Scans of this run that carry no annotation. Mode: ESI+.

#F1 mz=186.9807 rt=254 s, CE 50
118.0188, 82
116.3749, 100
58.2054, 78
54.6972, 93
47.0261, 86

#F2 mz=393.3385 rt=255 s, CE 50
382.0645, 9
322.2525, 100
286.6565, 10
251.1655, 22
126.6365, 9
87.5673, 12
85.3088, 9
69.7769, 9
62.3727, 9
52.1567, 10

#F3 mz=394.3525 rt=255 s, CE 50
394.3483, 64
323.2569, 100
143.8210, 30
107.0549, 35

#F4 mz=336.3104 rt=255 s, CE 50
217.7223, 98
55.4603, 95
52.8373, 85
52.1060, 100

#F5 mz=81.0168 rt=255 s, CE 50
81.0169, 100
72.9328, 13
65.9936, 14
64.0064, 13
59.0763, 14
54.0573, 13
54.0335, 15
51.9363, 13
44.0567, 12
43.9644, 13

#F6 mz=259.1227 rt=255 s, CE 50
259.1205, 29
167.0731, 100

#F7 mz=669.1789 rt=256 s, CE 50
616.1700, 100
306.0994, 84
300.9068, 85
137.0164, 76

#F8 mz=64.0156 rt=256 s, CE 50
58.0805, 100
51.2518, 86
40.0477, 90

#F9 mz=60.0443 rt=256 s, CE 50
60.0443, 100
43.0178, 36
42.0338, 1

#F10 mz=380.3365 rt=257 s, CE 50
228.4270, 100
103.6882, 72
95.2604, 75
74.7429, 80

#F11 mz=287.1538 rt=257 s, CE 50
257.7879, 20
208.7584, 18
180.0806, 100
177.0677, 66
97.0051, 46
57.0393, 18

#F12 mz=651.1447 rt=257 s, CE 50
651.1434, 30
616.1799, 17
615.1682, 100
557.1638, 39
542.1406, 22
541.1329, 17
498.1497, 35
497.1403, 46
483.1231, 38
482.1183, 17

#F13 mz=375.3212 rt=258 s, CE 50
233.6714, 88
91.1680, 100
69.6526, 86
56.9841, 84
50.9148, 86

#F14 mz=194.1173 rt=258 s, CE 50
194.1171, 59
135.0442, 100
107.0489, 25
58.0652, 27

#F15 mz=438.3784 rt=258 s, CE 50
385.2282, 78
369.4663, 68
99.6253, 67
89.0601, 100
83.2182, 66
76.2391, 63
64.2153, 61
61.7551, 69

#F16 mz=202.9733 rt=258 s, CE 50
147.4980, 89
94.9954, 90
74.8101, 100
52.4959, 99

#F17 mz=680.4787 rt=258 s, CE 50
625.9446, 96
558.3916, 100
254.1647, 92
222.2724, 83
170.0552, 91

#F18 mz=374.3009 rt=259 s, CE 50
340.3990, 100
283.4677, 87
223.4030, 77
60.2243, 76

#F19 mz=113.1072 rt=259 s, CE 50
113.1072, 100
88.1537, 7

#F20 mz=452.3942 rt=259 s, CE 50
434.4563, 92
332.2242, 95
99.8634, 90
52.0316, 100

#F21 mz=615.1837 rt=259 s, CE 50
615.1826, 100
557.1633, 21
556.1715, 76
498.1437, 19
497.1562, 83
496.1486, 70

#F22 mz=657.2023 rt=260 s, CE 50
387.5819, 86
193.7593, 90
155.6592, 100
96.3285, 79
86.9988, 80
71.0039, 90

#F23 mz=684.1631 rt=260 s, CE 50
521.1371, 100
93.9480, 65
90.0650, 55
73.0469, 68

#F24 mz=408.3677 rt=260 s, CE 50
189.1511, 85
141.9698, 100
110.6030, 84
81.6748, 88

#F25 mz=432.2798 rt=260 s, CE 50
292.4819, 66
224.1628, 58
139.3699, 64
109.5631, 59
94.6810, 100
89.0597, 85
87.4490, 67
84.5459, 59
77.7990, 60
56.2032, 59

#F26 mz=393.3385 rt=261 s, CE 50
322.2553, 100
297.7078, 16
251.1675, 16
102.0419, 18

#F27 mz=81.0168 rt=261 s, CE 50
81.0171, 100
63.0064, 25
54.9231, 21
54.0676, 23

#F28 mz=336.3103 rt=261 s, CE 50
222.0748, 89
159.4488, 100
51.9228, 79

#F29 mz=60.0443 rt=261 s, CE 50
60.0443, 100
43.0178, 37
42.0338, 2

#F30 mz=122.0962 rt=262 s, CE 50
122.0965, 100
67.3170, 6

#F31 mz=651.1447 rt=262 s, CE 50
651.1447, 19
615.1695, 100
592.1429, 21
557.1650, 44
542.1329, 27
541.1321, 29
498.1504, 54
497.1447, 38
483.1261, 62
482.1253, 21

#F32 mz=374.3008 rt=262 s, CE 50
327.7213, 87
267.8461, 93
211.2195, 90
203.9717, 100

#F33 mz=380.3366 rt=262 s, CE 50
229.5921, 79
225.8560, 81
172.5687, 83
135.0399, 74
118.8052, 100
83.9258, 90

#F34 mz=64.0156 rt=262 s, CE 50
46.7211, 100
44.6665, 88
44.3864, 95
41.8985, 89
41.0373, 88

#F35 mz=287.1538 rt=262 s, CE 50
180.0809, 100
177.0678, 80
144.9516, 17
143.0765, 18
81.9782, 17

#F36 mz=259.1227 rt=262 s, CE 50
198.4418, 46
170.7498, 40
167.0717, 100
164.2202, 47
114.1505, 47
77.6194, 43
58.8802, 43
51.7845, 47

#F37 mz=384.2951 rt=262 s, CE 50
192.5564, 94
126.5474, 93
103.0071, 87
102.3572, 94
98.1467, 84
92.6022, 95
62.8320, 100
50.3662, 94

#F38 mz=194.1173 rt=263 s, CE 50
194.1177, 52
135.0443, 100
72.8884, 14
58.0653, 21

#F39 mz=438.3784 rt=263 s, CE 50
342.6845, 46
299.3679, 40
212.9925, 46
177.9655, 43
142.9141, 41
89.0596, 100
88.8965, 42
52.9378, 46

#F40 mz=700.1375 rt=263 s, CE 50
283.4239, 100
234.0007, 90
184.1676, 87
173.1747, 81
159.5611, 86
94.5383, 74

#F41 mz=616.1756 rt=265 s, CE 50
616.1757, 100
557.1627, 60
498.1497, 60
497.1416, 39
496.1341, 3
483.1262, 12
482.1179, 6
481.1102, 2
468.1032, 4
467.0950, 2

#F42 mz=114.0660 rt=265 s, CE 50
114.0660, 100
73.8998, 9
59.0365, 10
44.0494, 95
43.0059, 11

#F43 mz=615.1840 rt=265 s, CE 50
615.1825, 100
556.1703, 81
498.1553, 14
497.1555, 67
496.1512, 43
495.1417, 16
482.7672, 11
482.1297, 19
414.6730, 13
79.0896, 10

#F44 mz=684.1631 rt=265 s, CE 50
521.1391, 100
413.5197, 51
228.4227, 52
167.0706, 46
133.1795, 41
109.0901, 46

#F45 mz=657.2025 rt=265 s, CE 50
252.5999, 100
241.8376, 72
174.2545, 100
118.9298, 88
95.4019, 98
92.6298, 81
84.0879, 86

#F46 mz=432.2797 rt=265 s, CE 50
164.2864, 91
89.0597, 100
88.4199, 91
63.2647, 99
58.6261, 86

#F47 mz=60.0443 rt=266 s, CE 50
60.0443, 100
43.0178, 36
42.0338, 1

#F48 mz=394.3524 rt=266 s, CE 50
146.4908, 90
59.2475, 100

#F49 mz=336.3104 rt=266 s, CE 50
299.1567, 100
91.9510, 97

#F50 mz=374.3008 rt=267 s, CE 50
128.2830, 94
117.7445, 100
73.4423, 94
68.4270, 76
59.8735, 77

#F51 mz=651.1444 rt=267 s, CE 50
615.1713, 100
600.2628, 22
557.1614, 61
542.1412, 42
541.1304, 31
498.1481, 43
497.1413, 51
483.1243, 34
482.1154, 35
263.9679, 25

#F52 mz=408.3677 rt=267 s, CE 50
247.5506, 94
230.6230, 70
228.4280, 100
222.3157, 78
214.5668, 75
168.9163, 71
139.0835, 88

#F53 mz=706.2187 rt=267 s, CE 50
616.1729, 100
557.1656, 85
472.7128, 39
374.8792, 44

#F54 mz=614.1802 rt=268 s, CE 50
614.1794, 100
578.0531, 5
555.1671, 86
496.2398, 6
496.1536, 86
495.1462, 46
481.1321, 13
480.1211, 9
469.1351, 5
466.1070, 5

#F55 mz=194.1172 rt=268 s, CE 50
194.1183, 63
152.6905, 18
146.2257, 19
138.2413, 16
135.0440, 100
111.4820, 19
74.7884, 18
62.4642, 17
58.0651, 20
55.6434, 21

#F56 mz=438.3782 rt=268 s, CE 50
320.3662, 86
122.1595, 85
86.3711, 83
76.6544, 89
66.2611, 85
64.2086, 84
58.2509, 100
54.4340, 82

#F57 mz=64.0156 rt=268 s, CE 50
57.0679, 83
56.9116, 94
50.9296, 100
48.1003, 79
46.9685, 81
45.8353, 78
44.3583, 85
43.8059, 81
42.3373, 93
40.9964, 89

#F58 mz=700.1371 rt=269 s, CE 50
436.8068, 86
248.2734, 100
170.0822, 81

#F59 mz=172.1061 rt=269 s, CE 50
126.1004, 100
109.1013, 55
67.0543, 54
54.9964, 22

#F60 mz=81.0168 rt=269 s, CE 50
81.0165, 100
65.9935, 30
47.0500, 19
45.9670, 24

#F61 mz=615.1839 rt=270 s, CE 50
615.1839, 100
557.1619, 18
556.1686, 78
497.1540, 80
496.1516, 49
482.1340, 23
296.3148, 13
90.0467, 12

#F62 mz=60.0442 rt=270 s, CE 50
60.0443, 100
43.0178, 34
42.0337, 1

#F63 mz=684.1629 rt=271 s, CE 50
521.1395, 100
214.9482, 33
160.5132, 29
110.8731, 30
92.5687, 31
72.3839, 26

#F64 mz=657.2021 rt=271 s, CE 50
129.2925, 100
119.2001, 89
108.8382, 93

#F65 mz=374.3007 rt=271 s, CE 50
240.7435, 94
148.1518, 89
82.0643, 100
63.0828, 85

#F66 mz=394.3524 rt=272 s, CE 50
394.3503, 100
202.8614, 68

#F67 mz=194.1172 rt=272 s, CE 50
194.1178, 83
189.3470, 22
135.0440, 100
58.0650, 31

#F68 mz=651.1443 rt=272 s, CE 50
615.1734, 100
557.1637, 72
498.1507, 56
497.1435, 52
483.1278, 39
482.1180, 39
297.0182, 23
195.9346, 25

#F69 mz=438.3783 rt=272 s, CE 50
187.5921, 90
175.7333, 85
114.0885, 89
111.6369, 81
89.0594, 100
82.3959, 75
72.5635, 98
55.6974, 87

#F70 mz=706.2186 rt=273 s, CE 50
616.1762, 100
557.1637, 85
498.1458, 43
443.6976, 35
332.2835, 32
166.1981, 34

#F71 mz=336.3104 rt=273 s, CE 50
308.8717, 85
258.0679, 84
229.0375, 95
169.1312, 91
143.0680, 85
142.1623, 88
129.9714, 84
97.8974, 85
81.8961, 100
77.9186, 92

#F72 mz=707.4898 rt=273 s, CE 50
430.7508, 77
386.1877, 85
367.3934, 100
152.2065, 81
119.3191, 87
106.5023, 91

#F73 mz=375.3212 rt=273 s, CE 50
266.1191, 66
234.0448, 65
228.4329, 100
196.6010, 64
124.7152, 66
122.5167, 65
91.9003, 72
80.5985, 74
60.2971, 74
56.7645, 65

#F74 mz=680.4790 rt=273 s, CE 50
426.0390, 100
394.2341, 81
240.3952, 75
151.2007, 77
104.4402, 86
71.9541, 84

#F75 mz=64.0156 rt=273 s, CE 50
51.8994, 86
50.8605, 100
48.2848, 86
41.4055, 88

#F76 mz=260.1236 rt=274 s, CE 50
236.0961, 100
91.0987, 91
62.9579, 96

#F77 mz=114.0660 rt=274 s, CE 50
114.0659, 100
99.9547, 8
68.0490, 10
44.0494, 97

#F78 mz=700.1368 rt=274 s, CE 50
520.2403, 100
280.2817, 74
217.3146, 69
169.6992, 77
155.6788, 98

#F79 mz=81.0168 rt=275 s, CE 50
81.0171, 100
65.9936, 25
62.3744, 21
62.2346, 23
53.0283, 25

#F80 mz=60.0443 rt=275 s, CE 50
60.0443, 100
43.0178, 37
42.0337, 1

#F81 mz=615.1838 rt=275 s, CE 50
615.1821, 100
556.1702, 62
498.1499, 14
497.1569, 76
496.1526, 49
495.1469, 12
482.1285, 9
481.1328, 16
322.0277, 10

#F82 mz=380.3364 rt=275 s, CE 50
323.1396, 81
284.9568, 79
270.9254, 81
268.8359, 100

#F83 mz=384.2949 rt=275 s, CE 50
156.8147, 100
93.7486, 95
84.3717, 97
54.5582, 87

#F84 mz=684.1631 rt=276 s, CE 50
594.1656, 43
521.1404, 100
275.2239, 37
236.2017, 45

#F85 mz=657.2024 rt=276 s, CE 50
444.9275, 100
133.4048, 90
121.2410, 83
84.0239, 98

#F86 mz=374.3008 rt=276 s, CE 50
306.3973, 89
257.0306, 79
237.7054, 86
225.3279, 73
196.5649, 81
141.7406, 80
132.5765, 100
92.5271, 84
73.3394, 80
66.6974, 82

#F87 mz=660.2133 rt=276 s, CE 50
616.1767, 100
557.1622, 52
498.1508, 39
497.1424, 25
483.1280, 11
457.9924, 6
247.9357, 8
130.9123, 7
81.8982, 7

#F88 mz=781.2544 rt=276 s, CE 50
616.1771, 100
557.1624, 86
498.1500, 64
497.1424, 37
483.1261, 16
357.0863, 8
221.8823, 11
119.9029, 9
119.0520, 9
95.1110, 9

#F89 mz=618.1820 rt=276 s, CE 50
560.1611, 89
559.1673, 14
501.1442, 100
500.1492, 34
499.1513, 38
399.4732, 15
78.0997, 16

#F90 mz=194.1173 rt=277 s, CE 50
194.1174, 58
140.9821, 19
135.0440, 100
58.0653, 20

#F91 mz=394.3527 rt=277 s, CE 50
394.3501, 100
276.0489, 76
137.5807, 77
115.4161, 81
95.9204, 79

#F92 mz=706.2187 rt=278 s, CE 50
616.1783, 100
557.1627, 65
498.1490, 50
329.0841, 17
251.9768, 16
228.1999, 17
82.0971, 18

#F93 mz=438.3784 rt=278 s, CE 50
103.2230, 100
68.8777, 93

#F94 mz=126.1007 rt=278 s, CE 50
126.1010, 100
117.8997, 9
109.0741, 49
45.0074, 8

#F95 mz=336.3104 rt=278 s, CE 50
320.8412, 100
297.0504, 84
125.0270, 77
94.0534, 73

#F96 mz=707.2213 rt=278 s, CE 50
617.1807, 100
585.5293, 50
558.1694, 66
194.1044, 44
135.9584, 40

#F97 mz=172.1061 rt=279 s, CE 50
172.1065, 3
126.1008, 100
113.0694, 3
109.1012, 3
109.0743, 10
67.0542, 4

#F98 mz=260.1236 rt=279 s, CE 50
228.0985, 100
134.9559, 62
60.0809, 60
59.0732, 53
58.0652, 67

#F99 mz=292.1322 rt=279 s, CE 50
260.1053, 57
234.9251, 52
228.4295, 66
205.3462, 50
149.7176, 58
65.4612, 61
60.0809, 100

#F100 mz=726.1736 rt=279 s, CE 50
521.1381, 100
103.0750, 66
92.6286, 69
87.9800, 73

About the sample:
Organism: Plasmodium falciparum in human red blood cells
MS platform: Thermo Orbitrap Exploris 240
Material: red blood cells
Strain: PfD7-GFP
Dose: 41 µM
Health: infected
Time: 12 h
Sample: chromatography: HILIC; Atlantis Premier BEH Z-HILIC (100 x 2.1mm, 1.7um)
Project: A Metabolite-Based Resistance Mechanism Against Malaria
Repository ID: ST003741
